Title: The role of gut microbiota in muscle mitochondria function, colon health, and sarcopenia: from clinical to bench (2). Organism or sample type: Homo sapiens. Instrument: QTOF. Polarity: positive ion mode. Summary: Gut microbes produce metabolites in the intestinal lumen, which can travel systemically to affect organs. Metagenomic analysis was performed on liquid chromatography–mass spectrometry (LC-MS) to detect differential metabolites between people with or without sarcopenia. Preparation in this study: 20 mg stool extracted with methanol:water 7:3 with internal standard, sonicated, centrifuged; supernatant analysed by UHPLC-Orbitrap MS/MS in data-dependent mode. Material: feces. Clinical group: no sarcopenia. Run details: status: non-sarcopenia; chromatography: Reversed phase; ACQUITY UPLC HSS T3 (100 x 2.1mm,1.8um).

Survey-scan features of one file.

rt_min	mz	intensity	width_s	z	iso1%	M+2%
2.47	336.228	1.5e4	3	1	16	-
2.47	345.130	2.0e3	3	-	-	-
2.50	187.181	8.3e4	3	1	7	-
2.50	86.097	5.7e3	4	-	-	-
2.50	170.154	1.9e3	4	-	-	-
2.50	295.165	1.5e3	4	1	27	-
2.55	265.155	6.3e3	3	1	14	-
2.55	120.081	1.7e3	4	-	-	-
2.61	245.186	1.7e4	3	1	10	-
2.61	207.149	3.8e3	3	1	10	-
2.61	319.136	2.0e3	3	-	-	-
2.63	225.123	1.8e3	3	-	-	-
2.64	180.978	1.4e3	123	-	-	-
2.66	305.157	4.1e4	3	1	8	1
2.66	300.202	2.4e4	3	1	8	2
2.66	283.175	1.7e4	3	1	10	-
2.66	321.131	3.4e3	3	-	-	-
2.67	319.151	1.7e3	4	1	21	-
2.70	295.165	3.9e3	3	1	17	-
2.70	263.142	1.5e3	4	-	-	-
2.71	201.160	5.0e4	3	1	7	-
2.71	223.142	1.1e4	3	1	8	-
2.71	145.133	5.1e3	3	1	8	-
2.71	128.107	2.0e3	3	-	-	-
2.71	159.149	1.7e3	3	-	-	-
2.75	101.950	2.5e3	124	-	-	-
2.75	265.155	2.2e3	3	-	-	-
2.76	245.186	2.1e4	3	1	10	-
2.76	114.092	4.3e3	3	-	-	-
2.76	350.244	1.8e3	3	-	-	-
2.78	224.048	1.4e3	3	-	-	-
2.80	144.081	3.1e4	3	1	8	-
2.80	329.207	4.1e3	3	1	17	-
2.80	161.108	2.6e3	4	-	-	-
2.81	298.097	7.2e3	3	1	12	5
2.81	293.222	2.0e3	3	-	-	-
2.81	136.062	1.6e3	3	-	-	-
2.83	256.191	2.7e3	4	1	14	-
2.83	196.097	2.6e3	3	-	-	-
2.84	130.160	2.2e3	4	-	-	-
2.85	241.155	4.6e3	3	1	14	-
2.86	472.244	3.5e4	5	1	19	-
2.87	474.261	2.1e5	3	1	18	2
2.87	247.144	3.1e3	3	1	20	-
2.89	344.228	2.3e4	2	1	11	2
2.89	349.183	1.6e4	2	1	11	-
2.89	327.201	4.4e3	3	1	12	-
2.89	470.227	2.6e3	11	1	32	-
2.89	365.157	2.2e3	2	-	-	-
2.92	256.116	2.2e3	3	-	-	-
2.93	234.133	5.0e3	3	-	-	-
2.93	331.165	4.2e3	3	1	22	-
2.93	291.207	4.1e3	3	1	17	-
2.93	217.098	2.1e3	3	-	-	-
2.94	263.139	1.5e3	5	1	26	-
2.94	541.337	1.4e3	4	1	33	-
2.95	256.964	1.5e3	122	-	-	-
2.96	296.160	2.6e3	3	1	19	-
2.99	148.076	3.4e3	3	1	10	-
2.99	86.097	2.8e3	4	-	-	-
2.99	245.186	2.5e4	3	1	10	-
2.99	267.168	1.9e3	3	-	-	-
3.00	99.044	2.9e3	3	-	-	-
3.00	237.073	1.9e3	3	-	-	-
3.01	197.080	1.6e3	2	-	-	-
3.04	110.065	1.4e4	3	1	6	-
3.04	185.097	3.0e3	2	-	-	-
3.04	113.097	2.0e3	3	-	-	-
3.04	217.155	1.7e3	3	-	-	-
3.04	82.070	2.2e3	3	-	-	-
3.04	223.044	1.4e3	3	-	-	-
3.05	221.165	1.5e4	3	1	11	-
3.07	229.097	3.6e3	3	1	15	-
3.08	388.254	1.6e4	2	1	14	-
3.08	231.113	1.1e4	3	1	13	-
3.08	393.209	8.4e3	2	1	12	-
3.08	158.097	4.1e3	3	1	12	-
3.08	371.227	1.5e3	2	-	-	-
3.08	185.108	1.4e3	2	-	-	-
3.09	275.139	1.2e4	3	1	13	-
3.09	127.007	1.4e3	4	-	-	-
3.09	279.170	3.6e3	3	1	17	-
3.11	276.157	1.6e3	2	2	22	-
3.15	215.175	1.7e4	3	1	10	-
3.15	237.157	4.5e3	3	1	10	-
3.15	159.149	2.4e3	3	-	-	-
3.17	231.113	2.6e3	3	1	16	-
3.17	167.106	1.4e3	20	-	-	-
3.20	488.275	4.5e3	4	1	24	-
3.22	169.076	2.3e3	5	-	-	-
3.22	325.138	1.4e3	2	-	-	-
3.24	305.222	1.0e4	3	1	13	-
3.24	432.280	1.0e4	2	1	15	-
3.24	437.235	4.3e3	2	1	18	-
3.24	215.175	3.6e3	3	-	-	-
3.24	269.174	2.1e3	3	-	-	-
3.25	237.157	1.4e3	3	-	-	-
3.27	458.265	1.9e4	2	1	19	2
3.27	193.122	2.8e3	2	-	-	-
3.27	251.125	2.0e3	2	-	-	-
